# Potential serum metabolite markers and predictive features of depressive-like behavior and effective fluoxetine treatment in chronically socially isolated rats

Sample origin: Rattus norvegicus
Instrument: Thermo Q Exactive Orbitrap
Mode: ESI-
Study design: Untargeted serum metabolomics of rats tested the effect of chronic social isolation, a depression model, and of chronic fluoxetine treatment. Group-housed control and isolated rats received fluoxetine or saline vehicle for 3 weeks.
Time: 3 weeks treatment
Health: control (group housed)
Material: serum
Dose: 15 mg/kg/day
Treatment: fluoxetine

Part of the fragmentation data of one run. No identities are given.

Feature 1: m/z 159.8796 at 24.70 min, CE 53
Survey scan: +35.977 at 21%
[57.9755, 799]|[60.9458, 847]|[62.6161, 882]|[65.8540, 840]|[70.6513, 999]|[71.6901, 774]|[88.6092, 759]|[129.6225, 770]|[146.9728, 787]

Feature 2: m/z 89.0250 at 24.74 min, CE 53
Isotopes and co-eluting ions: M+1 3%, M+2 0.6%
[71.0139, 30]|[87.0093, 21]|[89.0251, 999]

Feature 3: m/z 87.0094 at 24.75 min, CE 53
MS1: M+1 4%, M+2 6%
[59.2800, 197]|[61.7314, 207]|[69.0028, 230]|[76.6155, 222]|[87.0095, 999]

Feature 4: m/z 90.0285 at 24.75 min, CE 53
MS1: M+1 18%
[53.0663, 38]|[54.5577, 44]|[57.5902, 47]|[60.4279, 41]|[65.2455, 41]|[71.5302, 40]|[75.7030, 42]|[90.0284, 999]

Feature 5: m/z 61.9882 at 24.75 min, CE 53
[61.9883, 999]

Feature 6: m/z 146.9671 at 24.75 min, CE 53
[57.0794, 51]|[61.9882, 999]|[72.9887, 57]|[87.9258, 109]|[89.0254, 69]

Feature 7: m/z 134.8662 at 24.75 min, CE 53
[51.4404, 76]|[66.6779, 73]|[68.2490, 77]|[74.3010, 83]|[134.8667, 999]

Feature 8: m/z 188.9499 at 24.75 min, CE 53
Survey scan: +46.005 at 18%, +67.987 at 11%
[64.0785, 697]|[78.9917, 641]|[81.9844, 570]|[144.9611, 999]

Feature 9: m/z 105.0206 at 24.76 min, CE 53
[75.7044, 806]|[78.2230, 999]|[86.6918, 863]|[89.2829, 997]

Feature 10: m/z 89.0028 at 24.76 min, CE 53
[71.0139, 999]|[87.0094, 895]

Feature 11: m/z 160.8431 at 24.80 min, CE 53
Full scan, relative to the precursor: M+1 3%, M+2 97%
[68.0725, 76]|[72.0808, 91]|[76.8779, 85]|[78.9122, 78]|[160.8432, 999]

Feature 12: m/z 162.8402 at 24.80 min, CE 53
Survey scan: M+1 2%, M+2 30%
[54.1154, 69]|[144.3571, 74]|[162.8404, 999]

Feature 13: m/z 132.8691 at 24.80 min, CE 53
[50.9875, 142]|[51.5625, 162]|[56.4308, 130]|[59.1041, 144]|[72.1263, 164]|[79.0213, 152]|[111.5910, 189]|[117.4321, 196]|[132.8690, 999]

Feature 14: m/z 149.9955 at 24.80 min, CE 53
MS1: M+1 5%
[77.0204, 701]|[86.0604, 634]|[109.9190, 704]|[149.9956, 999]

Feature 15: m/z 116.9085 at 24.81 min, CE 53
[73.0297, 462]|[91.9761, 440]|[99.9271, 999]

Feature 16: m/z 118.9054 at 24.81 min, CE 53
[63.8503, 935]|[64.6430, 919]|[74.9690, 932]|[79.0212, 999]

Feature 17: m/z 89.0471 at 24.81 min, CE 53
[71.0140, 999]|[72.9933, 173]|[87.0095, 735]

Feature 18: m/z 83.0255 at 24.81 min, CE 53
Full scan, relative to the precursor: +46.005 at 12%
[58.9536, 360]|[70.4024, 367]|[83.0257, 999]

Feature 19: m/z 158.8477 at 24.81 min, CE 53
[55.7723, 979]|[64.8134, 865]|[71.0229, 839]|[71.1425, 905]|[79.7682, 903]|[102.9897, 933]|[127.5825, 999]

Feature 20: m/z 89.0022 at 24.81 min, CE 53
[71.0139, 999]|[87.0094, 711]

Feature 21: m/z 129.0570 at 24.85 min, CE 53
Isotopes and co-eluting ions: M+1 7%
[81.9539, 703]|[84.9437, 999]|[96.0876, 755]|[97.9523, 686]

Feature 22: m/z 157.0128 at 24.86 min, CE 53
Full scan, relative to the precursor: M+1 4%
[58.4054, 143]|[62.4228, 167]|[63.2211, 143]|[75.7131, 155]|[89.0251, 999]|[107.3985, 165]

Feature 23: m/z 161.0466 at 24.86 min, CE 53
[61.9660, 975]|[121.0757, 914]|[132.1261, 999]

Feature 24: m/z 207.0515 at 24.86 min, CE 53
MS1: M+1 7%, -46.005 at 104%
[65.9231, 393]|[91.9759, 999]|[128.9424, 461]|[132.0835, 599]|[177.9003, 472]

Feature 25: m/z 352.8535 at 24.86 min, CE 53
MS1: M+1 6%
[60.3154, 660]|[140.0431, 834]|[159.2348, 941]|[181.3368, 777]|[198.3647, 999]

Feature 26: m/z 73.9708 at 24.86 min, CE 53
[50.0806, 840]|[54.6045, 999]|[58.8314, 837]|[61.2210, 942]

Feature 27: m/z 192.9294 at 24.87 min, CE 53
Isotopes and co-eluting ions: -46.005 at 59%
[74.2166, 928]|[77.2009, 975]|[95.9345, 852]|[186.1170, 999]

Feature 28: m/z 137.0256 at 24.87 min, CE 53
[50.6901, 170]|[69.1598, 185]|[93.0354, 999]|[115.2640, 209]

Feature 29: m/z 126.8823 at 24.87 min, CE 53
[55.1025, 242]|[61.3129, 262]|[71.3238, 291]|[77.9996, 293]|[82.9465, 999]|[126.8830, 367]

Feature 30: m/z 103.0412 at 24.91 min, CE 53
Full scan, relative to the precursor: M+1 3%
[57.0344, 888]|[59.0137, 999]|[93.3952, 369]|[103.0411, 838]

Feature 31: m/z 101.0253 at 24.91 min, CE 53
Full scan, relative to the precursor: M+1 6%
[57.7438, 946]|[62.6068, 758]|[70.0798, 740]|[73.0303, 999]|[84.3002, 847]

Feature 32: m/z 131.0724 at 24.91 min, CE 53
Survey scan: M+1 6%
[57.7180, 506]|[63.2854, 508]|[85.0663, 999]|[88.5611, 541]|[88.6313, 574]

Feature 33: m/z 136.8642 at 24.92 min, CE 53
[66.7223, 185]|[66.9161, 219]|[93.0355, 999]|[98.4838, 211]|[100.3359, 217]|[136.8639, 659]

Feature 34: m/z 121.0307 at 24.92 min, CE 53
[85.8096, 196]|[107.1269, 217]|[121.0314, 999]

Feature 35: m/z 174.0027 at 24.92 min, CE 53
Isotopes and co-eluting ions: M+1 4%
[53.5164, 65]|[60.8732, 63]|[61.4456, 80]|[61.9882, 999]|[70.8155, 74]|[76.5771, 82]|[79.5638, 73]|[82.7459, 78]|[82.7953, 78]|[91.9739, 122]|[104.4463, 77]|[132.8037, 91]|[145.9753, 88]|[167.3743, 87]

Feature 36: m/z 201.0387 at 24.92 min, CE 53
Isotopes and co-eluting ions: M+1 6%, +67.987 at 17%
[51.9339, 258]|[52.7218, 260]|[84.4570, 295]|[89.0252, 999]|[106.3102, 437]|[148.3392, 328]|[153.5414, 317]|[173.7892, 313]

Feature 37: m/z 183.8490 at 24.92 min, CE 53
[57.3026, 311]|[57.9756, 999]|[63.7485, 240]|[72.8935, 298]|[98.5793, 254]|[107.3535, 229]|[130.1859, 260]

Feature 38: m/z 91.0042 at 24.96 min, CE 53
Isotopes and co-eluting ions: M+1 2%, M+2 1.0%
[52.4473, 733]|[55.9743, 962]|[65.6434, 810]|[69.8745, 921]|[81.3215, 999]|[83.0072, 892]

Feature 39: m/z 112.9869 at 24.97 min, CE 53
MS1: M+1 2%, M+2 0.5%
[63.4320, 96]|[66.5386, 88]|[68.9958, 999]

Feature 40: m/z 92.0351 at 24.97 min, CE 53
[51.1460, 78]|[62.1516, 84]|[92.0351, 999]

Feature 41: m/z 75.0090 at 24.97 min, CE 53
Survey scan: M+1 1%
[59.9315, 107]|[75.0089, 999]

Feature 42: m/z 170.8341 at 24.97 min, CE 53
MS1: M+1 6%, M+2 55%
[61.0521, 288]|[87.5471, 324]|[170.8346, 999]

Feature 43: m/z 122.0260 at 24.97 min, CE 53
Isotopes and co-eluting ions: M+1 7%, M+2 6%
[50.7460, 455]|[54.6301, 507]|[61.9883, 634]|[71.8595, 603]|[73.7400, 553]|[94.0307, 999]|[116.4396, 540]|[119.2887, 667]|[122.0263, 982]

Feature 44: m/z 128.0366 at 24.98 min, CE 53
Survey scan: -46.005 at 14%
[58.0782, 333]|[59.0290, 348]|[80.8875, 356]|[128.0368, 999]

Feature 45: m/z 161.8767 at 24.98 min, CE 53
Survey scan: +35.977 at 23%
[57.0077, 771]|[58.1605, 898]|[67.1722, 799]|[72.4991, 862]|[83.2012, 938]|[104.0396, 999]

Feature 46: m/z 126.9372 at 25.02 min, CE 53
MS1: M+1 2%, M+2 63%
[51.0380, 321]|[79.0559, 355]|[82.9466, 999]|[91.9760, 381]

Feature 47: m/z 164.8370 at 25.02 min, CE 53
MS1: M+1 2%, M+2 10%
[56.0583, 218]|[61.7395, 334]|[64.4487, 233]|[65.2900, 243]|[66.4299, 282]|[76.8569, 228]|[85.1768, 260]|[87.9180, 237]|[94.7633, 283]|[95.6061, 306]|[164.8374, 999]

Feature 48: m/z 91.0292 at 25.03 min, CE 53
[54.9762, 241]|[60.3677, 205]|[61.6933, 233]|[63.8923, 201]|[82.1568, 291]|[91.0294, 999]

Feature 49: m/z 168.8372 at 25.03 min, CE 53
[65.9399, 515]|[67.0277, 573]|[80.9412, 642]|[168.8366, 999]

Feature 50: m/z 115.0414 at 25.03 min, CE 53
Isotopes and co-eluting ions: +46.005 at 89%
[55.7859, 999]|[64.0837, 953]

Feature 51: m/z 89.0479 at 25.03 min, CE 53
[71.0139, 999]|[87.0092, 541]

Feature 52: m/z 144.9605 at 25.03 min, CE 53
[56.3228, 608]|[79.0640, 745]|[91.9749, 999]|[103.7469, 998]

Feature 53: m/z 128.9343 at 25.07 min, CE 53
[56.0134, 406]|[60.5235, 460]|[65.7227, 479]|[66.1375, 474]|[82.7709, 450]|[84.9437, 999]|[97.7403, 481]|[98.8950, 493]|[121.5207, 601]

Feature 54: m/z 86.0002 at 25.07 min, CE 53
[50.0154, 345]|[50.0504, 310]|[53.0233, 347]|[62.0869, 332]|[63.9478, 353]|[64.0501, 342]|[68.0250, 361]|[68.9083, 323]|[71.0958, 339]|[71.9578, 363]|[75.9383, 340]|[79.9985, 366]|[86.0003, 999]

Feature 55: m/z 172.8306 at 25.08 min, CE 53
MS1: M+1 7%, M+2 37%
[65.7333, 519]|[74.5709, 501]|[78.5011, 489]|[97.0172, 542]|[154.9490, 910]|[172.8327, 999]

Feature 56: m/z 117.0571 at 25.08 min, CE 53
[71.0506, 389]|[99.9268, 999]|[112.0243, 385]

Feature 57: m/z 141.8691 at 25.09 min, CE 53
[50.8169, 902]|[51.1377, 762]|[51.6777, 745]|[71.3317, 936]|[76.0361, 804]|[80.3322, 930]|[81.9753, 889]|[90.7213, 999]|[107.0997, 864]

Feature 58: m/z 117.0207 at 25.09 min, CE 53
[73.0296, 643]|[99.9268, 999]

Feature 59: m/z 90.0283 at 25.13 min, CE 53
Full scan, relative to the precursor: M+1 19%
[51.8537, 41]|[53.0678, 39]|[59.5876, 36]|[60.2562, 42]|[65.1772, 45]|[67.0774, 42]|[79.7678, 51]|[90.0285, 999]

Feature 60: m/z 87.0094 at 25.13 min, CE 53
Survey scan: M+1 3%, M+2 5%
[63.1334, 213]|[75.0434, 219]|[87.0093, 999]

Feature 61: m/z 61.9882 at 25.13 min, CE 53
[61.9883, 999]

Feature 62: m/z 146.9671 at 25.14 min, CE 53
[61.9883, 999]|[63.8261, 42]|[89.0251, 59]|[89.3736, 45]|[140.9191, 47]

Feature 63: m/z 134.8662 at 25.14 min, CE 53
[60.4271, 104]|[82.8251, 114]|[85.1118, 149]|[134.8665, 999]

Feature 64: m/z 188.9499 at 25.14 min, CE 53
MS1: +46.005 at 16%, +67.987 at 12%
[51.1573, 916]|[69.4999, 844]|[186.5069, 999]

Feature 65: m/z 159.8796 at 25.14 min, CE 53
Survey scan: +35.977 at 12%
[57.9754, 970]|[59.9469, 856]|[76.1808, 899]|[80.7833, 790]|[91.9735, 999]|[150.4152, 915]

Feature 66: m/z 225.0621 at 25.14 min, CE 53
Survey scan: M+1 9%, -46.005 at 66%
[52.8071, 841]|[62.5315, 913]|[86.3939, 972]|[100.6396, 919]|[141.5854, 999]

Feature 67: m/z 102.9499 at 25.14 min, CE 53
[57.0343, 935]|[59.0136, 999]|[63.9282, 389]|[73.0295, 952]|[84.0416, 405]|[89.9777, 421]

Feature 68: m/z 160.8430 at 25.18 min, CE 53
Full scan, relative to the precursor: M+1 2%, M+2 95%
[50.9105, 51]|[73.0297, 74]|[123.9350, 62]|[160.8432, 999]

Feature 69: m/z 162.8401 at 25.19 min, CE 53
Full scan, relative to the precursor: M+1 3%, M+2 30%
[51.8064, 47]|[53.2704, 44]|[76.7236, 46]|[81.3294, 48]|[91.1760, 50]|[93.1587, 55]|[121.3006, 53]|[162.8405, 999]

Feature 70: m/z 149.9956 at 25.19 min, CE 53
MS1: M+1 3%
[53.0233, 852]|[64.0136, 772]|[64.0716, 782]|[66.0200, 789]|[73.0660, 739]|[75.9718, 808]|[76.0620, 922]|[80.9542, 803]|[88.9172, 808]|[92.1073, 721]|[99.0706, 834]|[102.8522, 761]|[104.0061, 860]|[115.0820, 821]|[124.0461, 851]|[126.9981, 757]|[146.8525, 759]|[148.0476, 999]

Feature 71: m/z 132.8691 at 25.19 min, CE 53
[51.0141, 135]|[91.9771, 164]|[95.0674, 145]|[132.8691, 999]

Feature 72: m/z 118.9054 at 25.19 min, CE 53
[111.5882, 999]

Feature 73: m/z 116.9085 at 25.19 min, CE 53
[73.0296, 820]|[99.9268, 999]|[110.0874, 499]

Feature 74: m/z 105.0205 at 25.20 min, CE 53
[53.7896, 677]|[59.8327, 750]|[59.9519, 813]|[60.0012, 746]|[68.6001, 767]|[79.4383, 919]|[94.1031, 999]|[103.4358, 864]
